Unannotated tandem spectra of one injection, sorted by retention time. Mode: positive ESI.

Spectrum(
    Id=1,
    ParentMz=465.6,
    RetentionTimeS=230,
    mz_array=[102.6, 303.8, 330.4, 336.8, 337.8, 350.7, 405.0, 410.2, 411.7, 412.7, 420.2, 429.1, 438.6, 442.1],
    intensity_array=[46, 45, 58, 39, 47, 51, 45, 40, 100, 75, 45, 44, 42, 48]
)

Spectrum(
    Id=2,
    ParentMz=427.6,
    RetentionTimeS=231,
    mz_array=[123.9, 155.5, 195.8, 209.7, 273.7, 288.6, 301.5, 310.5, 318.6, 335.4, 338.9, 351.4, 377.8, 427.6],
    intensity_array=[18, 21, 19, 18, 21, 19, 18, 22, 21, 21, 20, 19, 21, 100]
)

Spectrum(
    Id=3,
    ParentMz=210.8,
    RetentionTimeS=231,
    mz_array=[45.4, 106.8, 115.8, 122.8, 124.8, 127.8, 133.8, 141.8, 156.8, 158.7, 162.7, 170.7, 174.7, 176.7],
    intensity_array=[45, 51, 42, 50, 46, 43, 100, 52, 47, 64, 57, 43, 50, 46]
)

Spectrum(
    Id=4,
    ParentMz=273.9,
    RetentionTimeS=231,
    mz_array=[104.9, 116.8, 126.9, 174.7, 177.9, 183.8, 204.3, 211.9, 215.1, 215.3, 234.6, 252.6, 261.0, 273.9],
    intensity_array=[29, 32, 35, 31, 30, 32, 37, 29, 32, 31, 100, 47, 33, 41]
)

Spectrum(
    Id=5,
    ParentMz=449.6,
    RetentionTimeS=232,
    mz_array=[131.9, 150.9, 251.7, 283.7, 297.6, 308.7, 319.4, 353.8, 371.4, 398.2, 403.9, 414.2, 446.6, 449.6],
    intensity_array=[14, 14, 13, 13, 13, 13, 13, 12, 14, 13, 13, 13, 15, 100]
)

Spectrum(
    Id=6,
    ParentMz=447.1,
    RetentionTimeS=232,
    mz_array=[270.7, 306.4, 365.6, 365.6, 366.4, 382.3, 389.3, 389.8, 399.2, 400.4, 414.4, 421.6, 432.2, 447.2],
    intensity_array=[98, 90, 81, 72, 81, 78, 78, 100, 100, 88, 90, 74, 74, 97]
)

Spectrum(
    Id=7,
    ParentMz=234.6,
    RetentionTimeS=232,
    mz_array=[50.1, 71.1, 109.9, 124.8, 126.8, 139.8, 140.8, 144.9, 168.7, 198.6, 212.6, 215.6, 234.6, 234.6],
    intensity_array=[24, 32, 28, 30, 22, 24, 28, 36, 59, 25, 31, 34, 27, 100]
)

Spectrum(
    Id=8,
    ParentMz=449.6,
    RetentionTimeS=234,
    mz_array=[99.9, 143.9, 165.8, 176.9, 303.0, 350.3, 360.4, 402.8, 408.2, 423.2, 428.2, 428.7, 446.6, 449.6],
    intensity_array=[30, 20, 22, 36, 21, 20, 25, 27, 23, 26, 20, 22, 21, 100]
)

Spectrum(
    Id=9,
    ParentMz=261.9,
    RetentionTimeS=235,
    mz_array=[71.0, 101.9, 115.8, 119.8, 134.7, 159.3, 172.7, 209.6, 216.6, 218.6, 222.3, 236.6, 248.6, 256.6],
    intensity_array=[38, 46, 38, 34, 41, 37, 47, 41, 100, 30, 37, 32, 41, 38]
)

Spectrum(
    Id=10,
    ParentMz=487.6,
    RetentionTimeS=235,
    mz_array=[132.9, 270.7, 273.5, 282.4, 330.5, 332.4, 333.4, 348.6, 360.8, 372.3, 392.2, 393.3, 428.2, 487.6],
    intensity_array=[37, 45, 44, 45, 39, 44, 38, 41, 54, 40, 39, 37, 46, 100]
)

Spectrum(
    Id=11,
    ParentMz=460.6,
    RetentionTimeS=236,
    mz_array=[130.0, 133.9, 143.9, 164.8, 165.8, 187.9, 345.7, 349.8, 366.1, 371.9, 427.5, 434.4, 457.3, 458.1],
    intensity_array=[50, 55, 100, 45, 44, 46, 48, 47, 48, 44, 49, 47, 52, 51]
)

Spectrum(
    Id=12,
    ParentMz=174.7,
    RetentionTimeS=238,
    mz_array=[73.4, 90.8, 94.9, 102.2, 106.8, 114.8, 116.3, 116.8, 138.7, 142.8, 156.7, 156.7, 158.7, 174.7],
    intensity_array=[36, 31, 36, 39, 33, 34, 34, 38, 44, 34, 95, 47, 37, 100]
)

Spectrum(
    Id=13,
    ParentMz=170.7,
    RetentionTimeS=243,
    mz_array=[58.9, 67.1, 83.7, 116.3, 116.8, 118.8, 123.9, 124.8, 129.8, 133.8, 134.7, 136.7, 144.9, 152.7],
    intensity_array=[32, 32, 34, 36, 27, 33, 41, 37, 30, 48, 61, 34, 36, 100]
)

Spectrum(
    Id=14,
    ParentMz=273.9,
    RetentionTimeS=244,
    mz_array=[73.3, 106.5, 134.7, 144.8, 156.0, 158.7, 195.6, 199.1, 208.7, 234.6, 242.8, 255.9, 256.9, 260.5],
    intensity_array=[27, 26, 30, 28, 28, 27, 31, 28, 27, 100, 29, 40, 26, 26]
)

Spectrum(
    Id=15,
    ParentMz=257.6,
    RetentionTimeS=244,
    mz_array=[87.0, 106.8, 123.7, 174.2, 194.6, 198.6, 202.6, 204.7, 215.1, 234.6, 236.6, 243.1, 252.6, 254.6],
    intensity_array=[40, 48, 50, 49, 39, 42, 41, 39, 46, 77, 100, 48, 66, 43]
)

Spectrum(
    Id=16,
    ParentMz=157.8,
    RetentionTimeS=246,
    mz_array=[85.8, 88.8, 97.8, 106.8, 115.8, 115.9, 116.8, 124.8, 125.3, 133.8, 134.7, 142.8, 144.8, 146.8],
    intensity_array=[27, 34, 28, 29, 28, 26, 29, 100, 34, 65, 54, 70, 46, 36]
)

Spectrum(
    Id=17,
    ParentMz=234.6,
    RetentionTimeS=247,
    mz_array=[106.4, 112.8, 116.3, 126.8, 135.8, 140.8, 156.7, 160.7, 194.7, 196.7, 196.7, 212.7, 214.7, 216.6],
    intensity_array=[55, 50, 57, 57, 52, 100, 46, 45, 62, 55, 48, 49, 48, 88]
)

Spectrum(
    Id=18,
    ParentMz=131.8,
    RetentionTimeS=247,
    mz_array=[68.1, 70.5, 79.4, 99.9, 116.8],
    intensity_array=[21, 81, 19, 100, 53]
)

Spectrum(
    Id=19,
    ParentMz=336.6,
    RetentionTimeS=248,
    mz_array=[56.7, 81.2, 152.8, 152.8, 173.1, 189.6, 208.8, 213.6, 224.7, 230.6, 271.9, 282.6, 285.6, 294.5],
    intensity_array=[42, 47, 43, 44, 49, 49, 45, 56, 49, 49, 46, 52, 46, 100]
)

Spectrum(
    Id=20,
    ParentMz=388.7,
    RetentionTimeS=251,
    mz_array=[54.8, 162.8, 194.2, 195.2, 238.5, 242.7, 289.7, 291.0, 294.5, 298.2, 312.4, 337.6, 346.4, 388.7],
    intensity_array=[33, 35, 33, 33, 33, 33, 32, 33, 35, 32, 37, 41, 34, 100]
)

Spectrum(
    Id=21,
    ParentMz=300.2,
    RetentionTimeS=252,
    mz_array=[88.5, 162.9, 208.6, 212.6, 216.6, 230.8, 231.8, 233.8, 243.3, 243.8, 252.3, 261.2, 261.5, 269.5],
    intensity_array=[44, 47, 49, 54, 53, 43, 46, 55, 100, 98, 61, 48, 54, 55]
)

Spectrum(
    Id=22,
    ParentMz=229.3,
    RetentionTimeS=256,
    mz_array=[45.2, 91.8, 94.9, 125.8, 127.9, 137.8, 138.8, 140.8, 154.3, 170.7, 176.7, 187.7, 194.6, 224.6],
    intensity_array=[52, 49, 47, 57, 46, 48, 48, 100, 67, 60, 46, 48, 54, 62]
)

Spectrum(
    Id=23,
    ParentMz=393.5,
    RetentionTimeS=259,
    mz_array=[84.6, 148.8, 179.7, 182.2, 192.7, 192.8, 194.2, 195.2, 195.7, 196.2, 196.7, 243.8, 259.7, 324.5],
    intensity_array=[31, 34, 31, 32, 33, 30, 58, 100, 65, 91, 40, 31, 41, 35]
)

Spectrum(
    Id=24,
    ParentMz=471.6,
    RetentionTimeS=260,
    mz_array=[56.6, 114.9, 131.4, 140.8, 169.8, 170.8, 285.2, 285.5, 297.5, 309.5, 310.6, 351.6, 389.3, 428.7],
    intensity_array=[41, 45, 41, 100, 51, 38, 45, 39, 44, 40, 40, 58, 40, 36]
)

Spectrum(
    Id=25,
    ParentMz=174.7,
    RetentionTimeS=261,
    mz_array=[47.5, 106.8, 114.9, 115.8, 116.2, 123.8, 133.8, 134.7, 136.5, 138.8, 142.8, 156.7, 157.7, 174.7],
    intensity_array=[23, 36, 25, 26, 30, 32, 31, 30, 27, 43, 26, 39, 31, 100]
)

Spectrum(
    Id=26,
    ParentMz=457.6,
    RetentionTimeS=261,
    mz_array=[85.5, 127.9, 140.8, 164.4, 172.8, 196.8, 196.9, 212.8, 220.6, 229.8, 242.8, 381.7, 393.4, 398.3],
    intensity_array=[57, 62, 100, 51, 48, 55, 51, 55, 49, 60, 56, 53, 61, 59]
)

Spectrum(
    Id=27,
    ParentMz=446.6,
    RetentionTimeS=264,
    mz_array=[198.9, 208.7, 214.9, 215.7, 263.5, 264.0, 312.9, 320.4, 339.3, 351.6, 360.0, 408.4, 411.7, 446.6],
    intensity_array=[54, 44, 62, 44, 47, 46, 56, 54, 51, 49, 48, 69, 46, 100]
)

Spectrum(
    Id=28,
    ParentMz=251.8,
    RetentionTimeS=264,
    mz_array=[45.6, 66.8, 109.6, 131.1, 168.7, 169.8, 174.7, 182.2, 210.6, 226.6, 230.6, 231.1, 234.6, 239.6],
    intensity_array=[28, 31, 30, 26, 25, 28, 60, 28, 24, 27, 33, 29, 100, 31]
)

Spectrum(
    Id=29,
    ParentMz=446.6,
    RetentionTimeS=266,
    mz_array=[97.8, 124.9, 129.2, 154.1, 193.8, 208.8, 210.8, 229.8, 315.5, 319.8, 351.2, 405.5, 446.6, 446.7],
    intensity_array=[8, 10, 8, 8, 9, 9, 9, 8, 8, 10, 12, 8, 100, 8]
)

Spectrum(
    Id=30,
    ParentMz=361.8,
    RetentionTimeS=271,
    mz_array=[90.9, 130.9, 131.8, 131.9, 222.6, 290.5, 291.7, 299.8, 300.4, 300.9, 302.5, 307.0, 317.7, 323.4],
    intensity_array=[56, 53, 63, 63, 55, 56, 60, 91, 48, 55, 100, 52, 60, 52]
)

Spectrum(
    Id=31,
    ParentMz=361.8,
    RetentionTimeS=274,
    mz_array=[101.5, 131.9, 145.9, 154.8, 255.9, 261.8, 273.4, 282.4, 290.5, 291.2, 299.9, 310.9, 323.4, 361.8],
    intensity_array=[44, 37, 61, 36, 100, 37, 43, 51, 42, 38, 53, 45, 39, 44]
)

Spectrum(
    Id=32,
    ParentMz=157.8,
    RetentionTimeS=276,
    mz_array=[97.8, 98.8, 116.8, 116.8, 121.8, 124.8, 133.8, 134.7, 139.7, 142.8, 143.3, 150.8, 152.7, 153.4],
    intensity_array=[54, 22, 33, 25, 25, 11, 54, 14, 13, 100, 22, 16, 24, 19]
)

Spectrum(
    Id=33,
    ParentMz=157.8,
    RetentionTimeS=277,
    mz_array=[51.7, 97.8, 104.9, 106.5, 115.8, 116.8, 116.8, 120.7, 133.8, 134.3, 134.7, 134.8, 138.8, 142.8],
    intensity_array=[15, 18, 27, 26, 19, 17, 29, 21, 100, 26, 51, 22, 20, 64]
)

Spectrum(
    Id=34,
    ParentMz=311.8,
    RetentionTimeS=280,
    mz_array=[116.9, 134.9, 144.9, 184.9, 194.3, 206.6, 223.8, 243.4, 252.0, 253.6, 258.5, 276.5, 294.5, 311.8],
    intensity_array=[54, 58, 50, 50, 62, 52, 49, 53, 50, 68, 58, 100, 71, 51]
)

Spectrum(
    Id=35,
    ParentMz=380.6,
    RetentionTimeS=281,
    mz_array=[94.9, 120.8, 133.4, 180.8, 183.8, 187.8, 195.9, 196.9, 197.9, 243.3, 262.2, 280.2, 292.5, 372.3],
    intensity_array=[8, 8, 9, 10, 11, 8, 100, 8, 19, 8, 9, 11, 8, 10]
)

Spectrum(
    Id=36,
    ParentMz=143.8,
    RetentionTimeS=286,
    mz_array=[97.1, 106.8, 121.8, 127.9, 131.8, 132.0, 133.8, 135.9],
    intensity_array=[5, 36, 48, 51, 36, 5, 100, 23]
)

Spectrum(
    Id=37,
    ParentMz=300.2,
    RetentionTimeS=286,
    mz_array=[50.0, 173.8, 196.3, 200.3, 216.3, 222.3, 222.8, 224.2, 233.3, 234.1, 234.3, 243.3, 252.3, 253.9],
    intensity_array=[22, 19, 35, 18, 21, 22, 24, 19, 19, 21, 20, 100, 30, 30]
)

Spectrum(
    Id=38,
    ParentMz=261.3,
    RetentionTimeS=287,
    mz_array=[173.3, 180.8, 182.3, 189.3, 202.8, 203.3, 222.3, 223.8, 225.4, 234.3, 238.2, 243.2, 243.3, 247.9],
    intensity_array=[42, 40, 43, 43, 48, 45, 43, 50, 42, 100, 52, 41, 43, 48]
)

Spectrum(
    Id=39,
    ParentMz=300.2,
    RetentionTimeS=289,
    mz_array=[105.9, 106.9, 216.8, 221.3, 221.8, 230.3, 230.8, 234.3, 243.3, 243.8, 244.3, 252.3, 252.8, 261.3],
    intensity_array=[32, 24, 26, 40, 30, 37, 23, 41, 85, 100, 37, 80, 53, 33]
)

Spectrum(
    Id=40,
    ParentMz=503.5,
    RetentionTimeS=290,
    mz_array=[197.7, 207.7, 237.1, 351.3, 351.4, 393.1, 397.7, 406.7, 419.9, 444.2, 446.2, 460.5, 494.6, 503.5],
    intensity_array=[40, 42, 44, 46, 43, 38, 40, 37, 44, 40, 38, 44, 42, 100]
)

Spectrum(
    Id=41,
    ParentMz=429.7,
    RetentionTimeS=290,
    mz_array=[139.9, 151.8, 184.9, 208.8, 220.3, 226.7, 276.8, 290.7, 320.4, 321.4, 330.7, 367.4, 368.7, 372.4],
    intensity_array=[74, 84, 93, 79, 75, 89, 100, 80, 82, 74, 90, 75, 79, 87]
)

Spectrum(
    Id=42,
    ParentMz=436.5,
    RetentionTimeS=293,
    mz_array=[99.5, 144.2, 253.5, 270.7, 279.8, 280.6, 283.5, 302.4, 318.4, 323.8, 340.8, 378.3, 436.5, 436.6],
    intensity_array=[35, 30, 36, 33, 38, 28, 32, 28, 29, 29, 29, 30, 100, 33]
)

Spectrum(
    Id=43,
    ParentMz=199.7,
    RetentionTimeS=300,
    mz_array=[51.2, 134.7, 138.7, 140.8, 145.7, 152.7, 156.7, 158.7, 170.7, 174.7, 175.7, 176.7, 192.7, 194.7],
    intensity_array=[30, 37, 46, 55, 32, 31, 95, 100, 29, 55, 47, 39, 30, 34]
)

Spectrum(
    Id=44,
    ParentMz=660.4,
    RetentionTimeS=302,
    mz_array=[89.1, 156.9, 184.9, 304.7, 310.7, 353.2, 360.7, 375.2, 396.2, 436.6, 444.6, 494.6, 536.5, 608.5],
    intensity_array=[63, 83, 57, 84, 75, 92, 89, 58, 100, 59, 83, 66, 64, 81]
)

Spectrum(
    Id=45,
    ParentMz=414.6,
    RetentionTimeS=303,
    mz_array=[118.9, 128.9, 179.3, 250.8, 256.5, 266.7, 270.8, 286.5, 286.7, 287.7, 288.7, 303.4, 304.7, 305.7],
    intensity_array=[100, 41, 38, 46, 39, 47, 38, 38, 73, 42, 42, 53, 56, 47]
)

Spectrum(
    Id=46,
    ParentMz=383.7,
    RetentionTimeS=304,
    mz_array=[130.8, 168.8, 196.8, 216.8, 218.8, 231.6, 254.5, 272.7, 323.7, 326.5, 330.4, 334.8, 336.0, 383.7],
    intensity_array=[22, 25, 25, 25, 22, 21, 29, 39, 24, 22, 37, 23, 20, 100]
)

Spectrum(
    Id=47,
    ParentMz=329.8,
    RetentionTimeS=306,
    mz_array=[94.0, 106.9, 155.8, 174.7, 189.7, 205.8, 209.6, 222.6, 224.8, 233.1, 237.2, 272.5, 285.5, 329.8],
    intensity_array=[48, 41, 40, 43, 45, 42, 41, 54, 43, 40, 53, 53, 46, 100]
)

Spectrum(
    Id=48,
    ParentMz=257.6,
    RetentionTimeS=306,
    mz_array=[71.7, 134.9, 169.8, 187.7, 189.7, 216.6, 218.6, 218.6, 234.6, 239.9, 244.1, 254.6, 257.6, 257.9],
    intensity_array=[48, 46, 49, 54, 54, 70, 48, 58, 100, 49, 51, 76, 50, 77]
)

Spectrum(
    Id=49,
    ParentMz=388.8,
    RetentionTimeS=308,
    mz_array=[97.9, 98.8, 148.8, 154.8, 197.8, 214.6, 225.9, 282.6, 283.9, 297.9, 302.7, 327.8, 327.9, 336.4],
    intensity_array=[55, 55, 52, 59, 53, 53, 57, 60, 57, 52, 64, 75, 100, 52]
)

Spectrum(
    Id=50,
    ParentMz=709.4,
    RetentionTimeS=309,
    mz_array=[50.6, 388.3, 407.6, 436.6, 436.6, 437.5, 490.8, 518.0, 521.1, 575.9, 591.5, 643.1, 653.7, 672.4],
    intensity_array=[15, 11, 17, 100, 14, 36, 15, 12, 12, 13, 13, 13, 14, 12]
)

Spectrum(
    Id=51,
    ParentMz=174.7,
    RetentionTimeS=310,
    mz_array=[100.7, 113.8, 120.8, 127.8, 138.7, 138.8, 140.7, 152.7, 156.7, 158.7, 164.8, 171.7, 174.4, 174.7],
    intensity_array=[26, 35, 22, 32, 28, 28, 26, 41, 31, 49, 30, 30, 28, 100]
)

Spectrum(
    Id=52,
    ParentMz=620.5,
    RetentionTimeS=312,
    mz_array=[256.6, 285.0, 292.5, 324.8, 348.7, 365.6, 397.3, 414.0, 440.6, 457.7, 475.1, 515.5, 545.0, 620.5],
    intensity_array=[27, 22, 21, 23, 21, 22, 24, 25, 29, 24, 27, 23, 23, 100]
)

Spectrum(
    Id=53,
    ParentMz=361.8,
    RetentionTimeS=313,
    mz_array=[47.5, 59.1, 70.6, 134.9, 144.5, 211.9, 255.9, 256.9, 270.5, 299.8, 300.8, 352.6, 359.4, 361.8],
    intensity_array=[17, 17, 18, 16, 19, 23, 78, 26, 19, 100, 22, 21, 22, 39]
)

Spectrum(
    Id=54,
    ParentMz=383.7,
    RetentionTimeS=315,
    mz_array=[94.9, 96.9, 132.5, 194.7, 196.7, 223.7, 228.4, 272.5, 295.1, 308.0, 309.2, 334.4, 381.6, 383.7],
    intensity_array=[9, 9, 9, 8, 10, 12, 10, 11, 11, 9, 10, 12, 9, 100]
)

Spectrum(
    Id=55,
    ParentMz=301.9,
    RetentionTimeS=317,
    mz_array=[105.9, 108.9, 122.9, 131.9, 136.7, 167.8, 198.9, 248.6, 269.5, 269.7, 276.0, 283.8, 283.9, 301.9],
    intensity_array=[16, 25, 15, 17, 15, 16, 14, 15, 15, 16, 18, 14, 23, 100]
)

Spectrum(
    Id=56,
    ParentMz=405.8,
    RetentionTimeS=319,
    mz_array=[138.4, 174.9, 182.9, 216.7, 235.9, 255.9, 260.6, 299.8, 318.9, 326.9, 343.8, 387.8, 402.7, 405.7],
    intensity_array=[28, 24, 23, 24, 24, 48, 25, 100, 29, 32, 66, 24, 26, 34]
)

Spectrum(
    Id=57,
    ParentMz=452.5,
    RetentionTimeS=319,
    mz_array=[136.8, 142.7, 218.6, 252.8, 253.9, 256.7, 273.9, 289.7, 319.6, 337.8, 371.7, 387.8, 388.8, 449.7],
    intensity_array=[34, 100, 34, 33, 33, 46, 33, 36, 34, 37, 38, 35, 34, 62]
)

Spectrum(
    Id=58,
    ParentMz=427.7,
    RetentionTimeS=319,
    mz_array=[91.6, 108.9, 153.8, 155.1, 161.9, 175.8, 193.4, 244.7, 262.7, 290.5, 291.5, 338.9, 355.4, 427.7],
    intensity_array=[21, 20, 19, 25, 21, 21, 26, 21, 21, 22, 29, 28, 24, 100]
)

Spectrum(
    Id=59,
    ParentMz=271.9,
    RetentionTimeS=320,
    mz_array=[99.9, 106.9, 118.9, 120.9, 153.2, 165.8, 174.7, 178.3, 180.6, 186.7, 199.7, 212.6, 253.9, 271.9],
    intensity_array=[100, 28, 25, 26, 35, 25, 28, 30, 41, 27, 25, 25, 97, 32]
)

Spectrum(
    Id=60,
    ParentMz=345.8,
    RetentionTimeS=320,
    mz_array=[86.9, 101.9, 109.9, 118.9, 149.9, 183.7, 234.8, 236.7, 239.9, 253.9, 261.5, 283.9, 284.9, 345.8],
    intensity_array=[21, 27, 26, 22, 19, 27, 24, 24, 35, 20, 22, 72, 46, 100]
)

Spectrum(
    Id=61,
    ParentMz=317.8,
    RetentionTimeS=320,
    mz_array=[77.0, 101.9, 108.4, 118.7, 131.3, 176.9, 194.6, 222.7, 255.9, 260.5, 264.5, 296.5, 315.9, 317.8],
    intensity_array=[45, 43, 39, 39, 40, 39, 45, 40, 100, 42, 51, 43, 48, 84]
)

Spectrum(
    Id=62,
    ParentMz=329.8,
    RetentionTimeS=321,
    mz_array=[109.0, 136.9, 147.5, 178.8, 225.9, 230.7, 246.8, 250.7, 262.5, 268.5, 308.4, 312.9, 327.9, 329.8],
    intensity_array=[33, 52, 39, 32, 39, 36, 36, 36, 50, 32, 33, 39, 35, 100]
)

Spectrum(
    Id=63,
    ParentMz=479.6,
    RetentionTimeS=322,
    mz_array=[77.9, 104.0, 105.7, 157.1, 168.8, 194.7, 237.9, 243.2, 268.5, 282.7, 308.4, 317.8, 420.6, 429.1],
    intensity_array=[41, 43, 38, 46, 46, 46, 44, 39, 39, 48, 38, 100, 39, 45]
)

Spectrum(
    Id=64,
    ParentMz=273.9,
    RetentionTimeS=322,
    mz_array=[86.4, 122.0, 138.3, 156.9, 159.9, 198.6, 198.6, 199.6, 202.7, 210.0, 234.6, 254.8, 269.5, 270.5],
    intensity_array=[46, 47, 67, 41, 37, 37, 72, 38, 58, 43, 100, 41, 42, 46]
)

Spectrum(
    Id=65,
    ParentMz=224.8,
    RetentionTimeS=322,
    mz_array=[120.8, 132.8, 134.7, 137.6, 138.8, 152.7, 156.7, 157.7, 163.8, 164.5, 166.7, 174.7, 176.7, 205.1],
    intensity_array=[74, 47, 51, 44, 92, 52, 100, 50, 53, 59, 46, 51, 49, 62]
)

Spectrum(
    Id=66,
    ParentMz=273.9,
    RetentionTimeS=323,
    mz_array=[92.8, 108.9, 109.9, 120.3, 122.9, 131.8, 142.9, 216.6, 218.6, 230.6, 234.0, 234.6, 271.9, 273.9],
    intensity_array=[52, 47, 41, 45, 45, 39, 48, 100, 52, 44, 40, 75, 60, 44]
)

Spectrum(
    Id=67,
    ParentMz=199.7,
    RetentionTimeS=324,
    mz_array=[138.7, 140.7, 146.9, 150.7, 156.7, 158.7, 159.7, 164.7, 164.8, 170.7, 174.7, 178.7, 180.7, 194.6],
    intensity_array=[33, 69, 33, 33, 100, 86, 33, 33, 33, 32, 95, 30, 30, 30]
)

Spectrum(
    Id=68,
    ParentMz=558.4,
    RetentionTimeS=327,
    mz_array=[127.9, 134.9, 142.7, 145.8, 183.8, 189.2, 205.4, 214.8, 270.8, 393.0, 437.6, 538.5, 542.5, 558.4],
    intensity_array=[37, 38, 42, 45, 36, 43, 35, 34, 33, 40, 38, 35, 36, 100]
)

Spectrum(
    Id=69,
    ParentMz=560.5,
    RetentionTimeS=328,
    mz_array=[125.9, 132.9, 138.8, 142.7, 233.7, 270.7, 276.8, 300.4, 312.7, 338.0, 361.9, 404.3, 558.4, 560.5],
    intensity_array=[31, 31, 30, 29, 28, 35, 31, 31, 30, 28, 29, 28, 75, 100]
)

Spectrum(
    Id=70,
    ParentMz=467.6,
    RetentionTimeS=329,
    mz_array=[124.8, 131.2, 134.5, 167.7, 180.9, 183.8, 184.8, 280.2, 284.4, 284.8, 296.8, 359.4, 365.8, 409.6],
    intensity_array=[21, 19, 20, 20, 22, 100, 20, 24, 24, 23, 23, 20, 20, 19]
)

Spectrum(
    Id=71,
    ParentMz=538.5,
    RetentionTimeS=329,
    mz_array=[85.3, 104.0, 146.8, 172.3, 183.8, 249.8, 270.7, 277.4, 280.6, 320.0, 336.8, 406.5, 421.6, 456.6],
    intensity_array=[51, 43, 99, 42, 100, 43, 50, 48, 44, 59, 77, 47, 46, 45]
)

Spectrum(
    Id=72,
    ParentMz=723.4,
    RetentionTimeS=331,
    mz_array=[98.8, 99.9, 190.4, 190.9, 242.8, 261.7, 281.8, 385.6, 436.5, 437.5, 471.1, 493.6, 504.0, 667.5],
    intensity_array=[18, 20, 21, 19, 20, 18, 21, 19, 100, 39, 22, 25, 17, 17]
)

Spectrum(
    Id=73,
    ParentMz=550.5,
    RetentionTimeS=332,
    mz_array=[91.2, 112.9, 186.9, 232.5, 268.8, 371.8, 434.7, 435.7, 436.3, 436.5, 452.7, 453.7, 458.2, 470.6],
    intensity_array=[36, 32, 33, 33, 40, 33, 70, 57, 38, 38, 100, 34, 40, 43]
)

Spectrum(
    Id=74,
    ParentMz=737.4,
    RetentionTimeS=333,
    mz_array=[107.8, 255.8, 302.4, 324.8, 334.6, 384.7, 412.7, 421.5, 424.1, 436.5, 437.5, 438.5, 517.6, 537.2],
    intensity_array=[22, 16, 17, 17, 20, 22, 17, 17, 22, 100, 39, 33, 19, 22]
)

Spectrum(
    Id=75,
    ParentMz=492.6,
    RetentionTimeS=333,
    mz_array=[104.0, 104.8, 124.8, 132.9, 140.9, 146.9, 152.6, 183.8, 214.9, 220.7, 270.6, 284.8, 395.7, 446.1],
    intensity_array=[34, 36, 48, 36, 32, 60, 36, 100, 31, 34, 31, 31, 36, 34]
)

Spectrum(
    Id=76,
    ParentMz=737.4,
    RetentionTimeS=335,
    mz_array=[175.8, 279.2, 394.5, 406.2, 411.2, 411.7, 436.5, 437.5, 437.6, 573.3, 591.9, 667.3, 734.4, 737.5],
    intensity_array=[17, 18, 16, 20, 17, 16, 100, 17, 22, 17, 18, 22, 16, 17]
)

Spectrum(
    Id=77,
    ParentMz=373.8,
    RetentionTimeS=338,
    mz_array=[107.9, 122.8, 124.8, 144.9, 175.7, 186.7, 255.8, 311.9, 312.9, 313.9, 326.8, 352.7, 354.4, 373.8],
    intensity_array=[37, 40, 36, 39, 38, 40, 37, 100, 38, 50, 40, 37, 54, 98]
)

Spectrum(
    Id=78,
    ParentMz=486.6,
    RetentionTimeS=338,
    mz_array=[97.1, 118.9, 178.7, 224.9, 226.6, 265.6, 266.7, 283.7, 313.4, 336.9, 381.9, 413.2, 477.2, 486.6],
    intensity_array=[35, 30, 34, 30, 32, 33, 29, 29, 39, 29, 38, 31, 29, 100]
)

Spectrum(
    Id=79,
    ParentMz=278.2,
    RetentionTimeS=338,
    mz_array=[132.9, 138.3, 148.8, 152.7, 162.9, 170.7, 171.7, 175.7, 179.8, 198.6, 223.8, 234.6, 250.6, 254.6],
    intensity_array=[48, 62, 77, 49, 59, 50, 54, 47, 48, 59, 70, 100, 49, 47]
)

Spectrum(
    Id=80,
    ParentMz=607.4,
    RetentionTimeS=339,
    mz_array=[183.8, 239.6, 288.8, 436.5, 532.5, 548.4, 550.5, 566.4, 567.4, 584.4, 585.4, 602.4, 603.4, 604.4],
    intensity_array=[22, 23, 22, 26, 22, 37, 29, 44, 28, 79, 69, 100, 44, 21]
)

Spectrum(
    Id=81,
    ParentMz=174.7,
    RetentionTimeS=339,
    mz_array=[47.9, 115.8, 120.8, 132.9, 133.8, 134.7, 138.7, 139.7, 143.3, 156.7, 156.7, 157.9, 158.7, 174.7],
    intensity_array=[48, 58, 58, 45, 61, 49, 100, 56, 53, 63, 43, 47, 53, 50]
)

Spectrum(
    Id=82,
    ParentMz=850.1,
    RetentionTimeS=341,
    mz_array=[61.1, 269.3, 281.5, 281.7, 429.6, 432.2, 436.6, 437.5, 438.6, 556.2, 580.3, 664.0, 698.6, 755.1],
    intensity_array=[15, 17, 12, 13, 15, 13, 100, 25, 15, 15, 12, 14, 13, 12]
)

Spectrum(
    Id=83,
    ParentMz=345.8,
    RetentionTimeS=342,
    mz_array=[101.9, 131.9, 149.9, 164.9, 175.2, 184.8, 208.9, 214.6, 283.9, 284.7, 284.9, 327.8, 328.8, 345.8],
    intensity_array=[16, 9, 8, 9, 8, 7, 8, 8, 100, 9, 35, 16, 13, 34]
)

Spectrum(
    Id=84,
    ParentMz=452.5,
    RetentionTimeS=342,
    mz_array=[75.0, 182.8, 203.8, 238.9, 243.2, 254.9, 267.9, 272.0, 316.7, 336.3, 350.6, 393.6, 450.6, 452.5],
    intensity_array=[48, 48, 66, 71, 48, 51, 48, 58, 54, 52, 51, 52, 55, 100]
)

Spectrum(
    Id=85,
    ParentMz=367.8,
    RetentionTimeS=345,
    mz_array=[106.9, 177.7, 183.8, 206.8, 218.8, 226.9, 228.6, 234.1, 244.7, 267.9, 318.7, 326.7, 344.4, 367.8],
    intensity_array=[15, 16, 15, 14, 14, 13, 16, 17, 15, 29, 18, 14, 13, 100]
)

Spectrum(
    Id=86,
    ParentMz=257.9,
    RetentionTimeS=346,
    mz_array=[61.5, 78.3, 85.0, 120.9, 141.8, 162.7, 164.7, 174.7, 191.7, 195.8, 198.6, 217.6, 234.6, 252.6],
    intensity_array=[62, 48, 49, 52, 54, 57, 53, 71, 62, 60, 51, 100, 59, 92]
)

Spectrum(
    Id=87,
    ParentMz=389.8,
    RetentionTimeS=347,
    mz_array=[60.7, 134.9, 145.9, 277.5, 283.9, 284.9, 294.5, 298.6, 327.8, 328.8, 329.9, 371.8, 372.8, 389.8],
    intensity_array=[7, 7, 7, 7, 100, 14, 7, 7, 61, 14, 7, 8, 7, 51]
)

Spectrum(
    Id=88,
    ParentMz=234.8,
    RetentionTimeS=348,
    mz_array=[85.5, 118.9, 130.9, 143.9, 146.7, 158.8, 160.7, 166.8, 185.6, 186.8, 187.1, 196.7, 216.6, 234.6],
    intensity_array=[32, 44, 41, 37, 37, 32, 34, 39, 35, 32, 48, 38, 36, 100]
)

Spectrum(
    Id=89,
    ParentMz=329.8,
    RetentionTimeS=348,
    mz_array=[73.5, 101.9, 105.9, 116.8, 152.3, 154.7, 160.3, 194.9, 200.8, 267.9, 299.5, 311.9, 313.9, 329.8],
    intensity_array=[16, 17, 66, 16, 20, 28, 17, 19, 18, 18, 17, 69, 19, 100]
)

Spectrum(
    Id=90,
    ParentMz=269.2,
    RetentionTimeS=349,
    mz_array=[51.0, 70.6, 120.8, 131.9, 136.7, 147.8, 154.7, 166.3, 173.8, 180.7, 198.2, 198.8, 200.8, 248.6],
    intensity_array=[41, 71, 55, 46, 62, 54, 100, 58, 52, 47, 47, 58, 42, 51]
)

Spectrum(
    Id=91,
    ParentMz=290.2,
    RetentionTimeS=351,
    mz_array=[50.4, 77.7, 112.8, 120.8, 130.8, 138.8, 144.8, 147.3, 157.3, 178.8, 183.8, 213.8, 239.7, 249.8],
    intensity_array=[47, 46, 89, 51, 44, 50, 45, 47, 89, 47, 100, 53, 80, 47]
)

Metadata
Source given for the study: Bryozoans and Tunicates
Instrument: maXis
Study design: Benthic interaction samples (mostly bryozoans and tunicates) were collected from ARMS plates in Moorea.
Preparation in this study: Extracted with ethyl acetate and methanol; UPLC-MS/MS on a Bruker maXis qTOF.
Sample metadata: extract: ethyl acetate and methanol; setting: ARMS plates, Moorea, Pacific Ocean; method: UPLC-MS/MS qTOF maXis
Study: Moorea Interactions 2014 UPLC-MS/MS qTOF Maxis
